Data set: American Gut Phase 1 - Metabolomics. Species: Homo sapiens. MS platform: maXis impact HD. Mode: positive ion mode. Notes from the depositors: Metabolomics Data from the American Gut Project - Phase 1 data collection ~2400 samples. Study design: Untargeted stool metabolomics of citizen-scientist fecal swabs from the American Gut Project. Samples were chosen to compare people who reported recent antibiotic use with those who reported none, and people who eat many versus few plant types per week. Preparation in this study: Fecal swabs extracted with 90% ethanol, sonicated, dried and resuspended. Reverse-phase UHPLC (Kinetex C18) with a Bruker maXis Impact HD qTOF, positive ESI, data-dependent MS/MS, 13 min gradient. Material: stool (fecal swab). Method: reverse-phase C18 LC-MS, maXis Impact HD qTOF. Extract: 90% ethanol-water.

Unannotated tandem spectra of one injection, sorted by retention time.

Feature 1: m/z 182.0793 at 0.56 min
97.9677(1118),108.0432(559),113.9638(543),119.0502(2284),123.0468(2636),136.0766(9999),141.9586(2173),145.0298(479),147.0445(2076),148.0461(767),159.9720(1006),165.0556(8212),166.0561(1310),182.0818(8339)

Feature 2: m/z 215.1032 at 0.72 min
84.9581(2414),107.0594(5056),116.0126(4829),133.0748(4137),134.0739(3564),149.0751(2298),153.0660(2758),178.0913(3793),179.0784(9999),185.9886(2414),190.9516(2988),196.0816(2528),197.0894(6208),198.0808(2644)

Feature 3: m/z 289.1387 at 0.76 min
86.0629(1243),111.0439(858),129.0536(887),145.0798(740),151.1019(1065),171.0187(858),175.0882(1804),181.0922(740),189.1041(1390),217.0968(1332),225.1000(799),227.2100(1036),235.1080(1479),289.1416(9999)

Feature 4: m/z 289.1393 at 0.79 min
149.0707(812),161.1038(574),163.0864(594),167.0545(574),173.1007(554),174.0378(732),193.0682(633),217.0972(713),219.9072(574),235.1068(1069),247.0154(633),254.1353(633),270.9834(594),289.1386(9999)

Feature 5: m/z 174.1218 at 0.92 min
86.0564(547),86.0933(956),86.9572(765),117.0123(820),131.9449(464),152.9516(765),156.9609(519),159.0788(655),174.1244(9999)

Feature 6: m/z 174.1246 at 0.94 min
86.0630(671),110.9779(958),116.9969(702),127.0513(671),131.0445(639),132.0063(1022),142.0132(798),144.0800(735),156.9709(702),157.1041(1054),159.0340(671),172.0310(862),174.1253(9999)

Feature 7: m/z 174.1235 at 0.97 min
87.0481(2310),89.9418(1085),103.0727(1368),123.0937(1462),128.0701(2783),144.0711(802),147.0829(1038),149.9612(1038),150.0188(1038),155.9837(943),174.1244(9999)

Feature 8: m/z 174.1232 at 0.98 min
106.9913(613),109.9664(586),139.0735(666),150.0186(586),168.0780(640),174.1228(9999)

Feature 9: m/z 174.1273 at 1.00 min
80.9362(438),84.9602(298),87.0453(509),108.0503(386),118.0859(368),124.0894(403),125.0548(632),125.0725(509),126.9978(754),131.9311(929),139.0711(298),142.0509(737),165.0031(386),174.1234(9999)

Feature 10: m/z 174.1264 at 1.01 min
85.1009(703),86.0882(477),87.0425(527),125.9835(703),128.0198(905),129.0929(527),132.1019(954),142.9695(527),150.0305(729),152.0210(502),154.9637(829),159.9720(502),167.9458(502),174.1236(9999)

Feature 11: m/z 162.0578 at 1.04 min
101.0397(555),101.9653(588),108.0261(654),114.9570(882),133.9760(1013),134.0682(948),143.9592(817),144.0423(2973),145.9308(654),162.0552(9999)

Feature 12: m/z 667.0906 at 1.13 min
208.9713(767),267.9377(1233),304.1039(904),310.8249(685),409.3136(795),490.1902(767),509.5049(740),540.0079(1452),557.6677(822),621.9442(1041),622.0291(9999),623.0446(2329),624.0541(1041),643.9688(740)

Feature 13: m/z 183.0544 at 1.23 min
97.9694(1323),113.9627(2062),115.9789(1969),124.9634(1016),126.0317(677),127.9744(677),131.9702(615),140.9820(738),141.9578(9999),150.0507(923),159.9196(769),159.9694(9013),163.9417(707),177.9808(738)

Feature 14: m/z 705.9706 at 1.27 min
270.9882(449),296.9426(468),394.2621(449),399.1183(599),452.3035(599),468.9347(468),518.9855(1067),540.0242(843),582.0093(449),602.0154(1086),603.9943(468),622.0244(580),644.0149(9999),645.0072(2191)

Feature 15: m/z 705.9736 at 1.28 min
84.9583(602),86.0958(602),87.1044(602),157.0667(675),249.9376(638),315.1991(602),475.9881(602),498.0037(638),509.0733(620),578.5211(602),602.0067(730),644.0071(9999),645.0039(1241),646.0164(785)

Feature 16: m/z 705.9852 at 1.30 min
85.9680(754),86.0838(687),353.0625(732),410.9214(776),527.9520(687),602.0226(1131),615.5430(643),622.0300(621),624.0363(710),644.0081(9999),645.0130(2793),685.9823(865),703.9730(599),705.9856(5986)

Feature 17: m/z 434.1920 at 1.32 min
127.0859(769),139.9984(936),144.0461(1070),169.0979(836),222.9007(870),237.1276(1204),267.1399(870),323.1666(870),326.9726(702),355.2192(769),365.1570(936),412.8605(836),416.1779(669),434.1859(9999)

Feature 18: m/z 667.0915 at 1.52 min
163.9463(826),232.9222(826),267.9427(741),353.9591(769),420.7726(1254),516.0681(1254),527.0662(969),540.9927(826),558.0015(1681),599.6957(741),621.2549(912),622.0319(9999),623.0269(1139),625.0328(854)

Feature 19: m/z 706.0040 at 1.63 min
183.9526(742),290.0030(1000),457.9462(839),477.9128(1000),521.5966(774),527.9746(774),582.0222(1612),602.0319(2968),602.9863(839),622.0167(1451),644.0126(9999),644.0619(1355),645.0294(2162),685.9695(806)

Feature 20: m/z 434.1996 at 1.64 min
149.0091(5711),198.1590(5000),202.0736(6188),226.9426(5472),228.0555(4523),254.1789(5472),292.9897(5238),297.2069(5000),305.1185(4761),318.8599(7142),350.2171(5472),351.0020(8330),391.8402(9045),392.1748(9999)

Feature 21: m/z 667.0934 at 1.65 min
203.0460(1072),204.0692(883),269.9336(915),310.9289(788),364.8109(1041),371.9707(1104),427.9430(820),477.1708(788),477.9753(1136),540.0173(1009),621.9421(1262),622.0215(9999),623.0301(2365),659.1870(820)

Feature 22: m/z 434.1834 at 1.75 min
127.0886(9999),140.0654(7922),157.0153(5282),169.0968(9433),201.0704(3585),235.0609(4341),237.0288(6790),257.0268(4527),283.2824(5282),323.1682(4717),326.2070(4527),337.9995(3773),349.7418(6224)

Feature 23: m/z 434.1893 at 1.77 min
137.1071(726),150.0026(759),205.0046(957),207.0534(1023),216.9836(825),218.1411(1155),230.1322(891),239.1933(891),266.1010(1023),301.1631(858),348.1571(1221),392.1493(858),392.1704(1023),434.1908(9999)

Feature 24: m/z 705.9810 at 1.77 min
84.9134(755),86.0968(572),203.9694(572),539.9991(732),569.0789(663),578.6855(801),602.0233(3156),602.9513(915),643.7458(732),644.0106(9999),644.1799(732),645.0031(778),645.0371(846),705.9785(4370)

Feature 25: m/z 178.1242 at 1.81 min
84.9585(528),91.0511(553),119.0512(779),128.9500(1231),150.0170(1457),159.9393(829),166.9955(678),178.1218(9999)

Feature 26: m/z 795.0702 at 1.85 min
192.8437(769),257.0369(655),340.1014(684),355.1242(969),376.8471(741),484.3416(712),505.9987(912),643.9026(655),643.9515(1254),644.0142(9999),671.4226(712),683.6620(1025),695.9467(854),729.9377(684)

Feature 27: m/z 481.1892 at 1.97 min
121.1008(500),167.0450(565),178.0832(913),227.0470(717),251.0024(1000),299.1008(522),333.9132(630),337.1227(522),367.1267(587),405.8328(717),463.1813(609),464.1921(1261),478.5626(565),481.1870(9999)

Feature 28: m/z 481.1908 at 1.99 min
86.0004(553),189.0453(458),206.0983(569),276.1118(553),310.9927(474),318.1425(506),345.1344(569),368.0224(569),384.0412(648),424.4607(474),463.1437(506),463.1709(506),479.2098(616),481.1879(9999)

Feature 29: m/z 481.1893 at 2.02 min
214.0271(334),286.9680(412),301.1302(356),311.0052(590),319.1407(379),320.1227(468),337.0868(334),377.0773(323),397.7740(390),424.0933(323),461.0977(401),466.0780(323),479.1729(512),481.1907(9999)

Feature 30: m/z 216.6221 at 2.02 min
90.0552(5101),91.0558(4895),116.0729(5304),124.1152(6527),134.0088(8771),140.0714(5710),177.0249(6527),186.0621(6324),188.1273(4895),197.1185(8979),197.9470(6324),199.0870(5507),208.1038(4692),215.0840(9999)

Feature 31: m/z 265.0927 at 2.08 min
101.0562(459),119.0619(2110),137.0702(673),138.9697(504),140.9915(459),147.0546(765),148.0614(963),149.0710(3271),150.0533(4587),152.0764(474),165.0668(5795),166.0718(994),192.0744(504),265.0935(9999)

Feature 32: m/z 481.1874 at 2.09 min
217.1068(271),264.9194(271),301.1275(380),319.0642(256),337.1100(271),357.0927(303),373.9868(326),384.7948(365),409.1018(240),437.5237(240),463.1836(326),478.6757(264),479.1886(357),481.1894(9999)

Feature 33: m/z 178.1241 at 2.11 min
91.0540(383),119.0487(3032),149.0823(183),161.0663(292),178.1220(9999)

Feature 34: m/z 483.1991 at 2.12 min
189.0349(250),242.0921(233),250.0855(259),252.9996(311),268.0710(285),319.0819(268),381.1452(259),391.0211(233),393.0374(250),463.1870(302),480.7199(268),481.0739(233),481.1867(9999),483.2007(4973)

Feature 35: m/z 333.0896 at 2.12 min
107.0690(757),156.0924(736),159.1640(714),171.0690(584),173.0816(584),181.0454(2251),182.0437(693),185.0753(627),201.0491(9999),202.0531(1775),224.1526(693),249.0088(606),249.0820(714),250.0909(606)

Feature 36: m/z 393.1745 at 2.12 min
79.0560(1020),172.0633(1046),173.0141(765),221.1109(969),258.0381(714),259.1270(791),261.0880(995),269.9338(944),298.1130(663),301.9392(714),302.8279(995),303.1759(1020),348.1339(688),393.1737(9999)

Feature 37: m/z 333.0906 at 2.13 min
140.0705(340),142.1834(410),167.0369(439),181.0398(1389),197.0776(280),201.0468(9999),202.0533(1199),205.0452(280),213.1179(310),241.0582(310),313.0861(420),331.1204(649),331.1703(410),333.0867(1788)

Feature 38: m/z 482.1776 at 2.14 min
300.1451(3865),301.1244(9999),324.0509(4266),335.0494(3865),343.1034(4398),378.2277(6131),379.0984(3865),391.0202(5064),425.1323(7465),434.0313(4531),463.1189(4266),463.1875(5196),464.1728(4266),479.1546(5866)

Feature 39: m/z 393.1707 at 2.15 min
128.0427(718),149.0405(1108),152.9560(718),173.0781(718),213.0320(778),245.1360(1467),251.0528(988),275.0953(898),286.0873(808),297.9753(1257),303.1681(718),309.0704(718),391.1696(1197),393.1727(9999)

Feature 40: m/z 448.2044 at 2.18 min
97.0321(851),149.0297(1126),183.1147(961),240.0748(906),275.1110(851),279.1322(961),301.0580(851),321.1451(906),323.1626(1621),332.1934(824),338.1695(1153),360.1354(989),371.0842(879),448.2059(9999)

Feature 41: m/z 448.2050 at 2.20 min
128.0891(978),140.0764(1061),169.0986(1340),173.0769(1061),182.1381(1117),200.1432(950),211.1620(1006),267.1823(1257),277.0629(1006),286.1647(978),320.1416(1201),392.1959(1564),430.1982(1732),448.2068(9999)

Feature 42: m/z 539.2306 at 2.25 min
241.1132(680),268.0509(680),289.0286(751),301.1223(845),335.1190(939),338.0994(821),339.0855(845),364.0486(845),377.1653(610),390.9956(633),438.1122(798),463.1927(657),498.7942(939),539.2355(9999)

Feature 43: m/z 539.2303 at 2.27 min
261.0804(876),298.0939(568),339.1442(553),346.3708(538),359.1314(553),361.1433(476),376.7496(553),377.1817(553),421.1697(1044),452.1492(538),497.9634(522),521.2318(860),528.6562(522),539.2278(9999)

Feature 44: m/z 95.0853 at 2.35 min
82.5357(597),95.0863(9999)

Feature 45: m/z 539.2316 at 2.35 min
113.0587(265),155.1061(292),172.1319(1166),173.1431(256),227.0220(362),244.1225(230),271.0514(274),343.1430(274),377.1726(389),417.4238(327),421.1765(636),503.0545(353),521.2178(565),539.2307(9999)

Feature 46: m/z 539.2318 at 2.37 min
133.0864(150),153.0509(150),199.0533(141),235.0139(174),259.0809(155),283.0891(211),319.1404(244),394.1320(164),421.1633(169),479.2271(160),520.2759(155),521.2172(235),522.2255(160),539.2310(9999)

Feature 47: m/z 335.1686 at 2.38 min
102.0936(1115),116.0241(1115),125.0692(980),155.0722(1554),157.0729(1081),166.1191(1014),167.0740(1385),174.0985(1081),182.0827(1014),185.0797(1182),221.0914(946),244.9715(1250),333.1216(2060),335.1682(9999)

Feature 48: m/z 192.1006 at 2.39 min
77.0055(734),130.0653(1494),135.0463(543),146.0645(870),146.0787(734),167.9807(571),174.0788(625),192.1021(9999)

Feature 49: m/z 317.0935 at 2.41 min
133.0513(343),135.0536(287),172.1357(408),185.0222(230),185.0522(9999),186.0554(1208),315.1641(222),317.0950(558)

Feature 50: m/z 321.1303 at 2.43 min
261.1295(757),262.1393(208),319.1359(9999),321.1310(2099)

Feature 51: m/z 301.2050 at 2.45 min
89.0595(2793),90.0617(207),133.0867(2937),177.1130(1291),195.1231(323),283.1754(9999),284.1768(1468),285.1790(284)

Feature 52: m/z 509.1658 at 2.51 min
155.0463(967),174.0895(936),198.0902(2356),200.0813(785),309.1331(1389),314.1689(906),327.1861(846),354.1600(1027),367.1919(876),443.1250(815),447.1404(876),489.2552(936),506.2200(1117),509.1666(9999)

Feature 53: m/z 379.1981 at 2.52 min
116.9787(489),133.0994(472),138.0927(438),157.0446(539),207.1006(438),216.0936(573),264.9279(421),301.1458(539),317.1427(455),353.8730(455),357.2025(455),359.1624(573),377.1776(2883),379.1926(9999)

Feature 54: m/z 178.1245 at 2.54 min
115.0016(675),116.9745(828),119.0486(2484),137.0406(828),145.0633(644),151.0808(1135),160.0702(705),178.1214(9999)

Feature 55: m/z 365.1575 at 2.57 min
182.0341(370),182.0762(325),259.0228(359),275.1136(538),278.9683(392),297.1229(437),305.2000(314),309.7378(336),323.0933(516),337.2143(370),340.7065(381),363.1650(6547),363.3434(359),365.1563(9999)

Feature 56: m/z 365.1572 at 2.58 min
183.0806(238),233.0680(172),305.1558(434),346.1258(165),363.1093(255),363.1618(8007),365.1579(9999)

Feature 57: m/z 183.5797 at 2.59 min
98.9684(860),105.0678(890),124.0817(1394),125.9675(1009),127.0431(1009),133.9513(1009),138.0425(1068),139.0532(3648),141.9576(2522),145.0183(1572),159.9695(1662),161.0650(9999),163.0284(2047),181.0464(1602)

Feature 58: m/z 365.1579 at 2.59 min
305.1582(712),363.1629(9999),365.1591(1793)

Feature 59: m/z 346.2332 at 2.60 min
89.0593(5014),90.0636(295),133.0855(5092),134.0897(490),177.1118(2397),178.1166(365),221.1396(480),239.1491(393),283.1768(492),327.2013(9999),328.2043(2959),329.2060(616),344.2282(537)

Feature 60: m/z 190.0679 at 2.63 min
113.0934(598),115.0481(417),117.0388(507),118.9516(489),126.0424(634),126.9514(399),139.0517(1830),141.9708(507),143.0036(598),148.0542(1286),161.0653(2627),166.9806(580),168.0518(561),190.0682(9999)
